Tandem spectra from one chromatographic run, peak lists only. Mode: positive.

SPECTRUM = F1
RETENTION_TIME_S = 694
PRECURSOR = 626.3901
626.3902(100.0)
623.0282(60.3)
355.0675(25.6)
223.0617(14.2)
624.0264(11.5)
299.0603(7.2)
356.0664(6.7)
359.0275(6.7)
285.0091(6.4)
281.0495(6.3)
371.0971(5.1)
266.9950(4.9)
357.0709(4.2)
225.0419(4.0)

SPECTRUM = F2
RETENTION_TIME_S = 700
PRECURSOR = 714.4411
714.4439(100.0)
355.0704(11.0)
316.1858(5.4)
537.3360(4.6)
437.1912(4.4)
133.0867(4.3)
237.0775(3.9)
223.0633(3.7)
256.8168(3.5)
360.0263(3.3)
198.8622(3.2)
279.2188(3.1)
341.0212(3.0)
633.1387(2.9)

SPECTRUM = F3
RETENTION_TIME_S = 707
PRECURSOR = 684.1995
359.0270(100.0)
429.0859(64.3)
341.0180(63.2)
355.0666(59.4)
625.3904(51.3)
239.0943(49.1)
430.0860(37.4)
221.0819(31.1)
225.0441(28.3)
299.0571(24.5)
360.0224(22.5)
149.0443(22.0)
167.0540(22.0)
356.0660(20.7)

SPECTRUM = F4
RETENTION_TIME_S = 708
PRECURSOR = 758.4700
758.4720(100.0)
581.3599(10.6)
254.8251(7.8)
89.0598(6.8)
316.1844(5.6)
582.3532(5.2)
282.0474(4.5)
356.0635(4.3)
133.0841(4.2)
216.9194(4.0)
625.3899(4.0)
411.2404(3.8)
382.1863(3.6)
755.5203(3.6)

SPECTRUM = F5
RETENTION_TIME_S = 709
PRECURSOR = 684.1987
625.3895(100.0)
429.0861(80.0)
359.0238(67.9)
626.3947(60.4)
355.0731(54.6)
341.0149(46.8)
239.0910(45.7)
221.0837(31.5)
608.3932(27.9)
495.2678(27.4)
664.4540(26.7)
430.0863(26.4)
551.3245(24.9)
609.3886(22.8)

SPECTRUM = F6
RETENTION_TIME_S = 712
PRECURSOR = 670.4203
670.4191(100.0)
133.0866(5.8)
437.1897(3.9)
616.5767(3.2)
615.5818(2.9)
80.9477(2.5)
278.2154(2.4)
667.4706(2.4)
138.9052(2.3)
227.1985(1.9)
256.8186(1.9)
650.4533(1.7)
208.8899(1.7)
222.1402(1.6)

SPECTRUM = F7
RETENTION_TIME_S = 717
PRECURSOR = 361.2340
361.2349(100.0)
359.2388(10.5)
249.1049(6.4)
90.9773(4.5)
305.2050(3.8)
359.1392(3.6)
137.0965(3.4)

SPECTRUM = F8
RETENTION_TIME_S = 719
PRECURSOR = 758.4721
758.4745(100.0)
254.8236(11.0)
581.3639(8.8)
316.1756(6.8)
256.8204(6.1)
490.6593(5.2)
278.2182(4.8)
429.0991(4.8)
216.9218(4.7)
546.6124(4.6)
196.8654(4.3)
206.8949(4.1)
288.8786(3.9)
437.1873(3.8)

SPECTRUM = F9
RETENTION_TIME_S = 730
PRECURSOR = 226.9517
184.2061(100.0)
90.9758(45.8)
107.0611(12.7)
128.1419(11.3)
124.0874(11.0)
148.0867(10.4)
185.2093(10.4)
116.9727(8.8)
107.0852(7.7)
189.1106(5.9)
97.1008(5.7)
198.1255(5.6)
125.0843(5.5)
171.0916(5.0)

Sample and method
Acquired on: maXis
Method: C18 RP-UHPLC, Bruker maXis Impact
Run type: blank
Study: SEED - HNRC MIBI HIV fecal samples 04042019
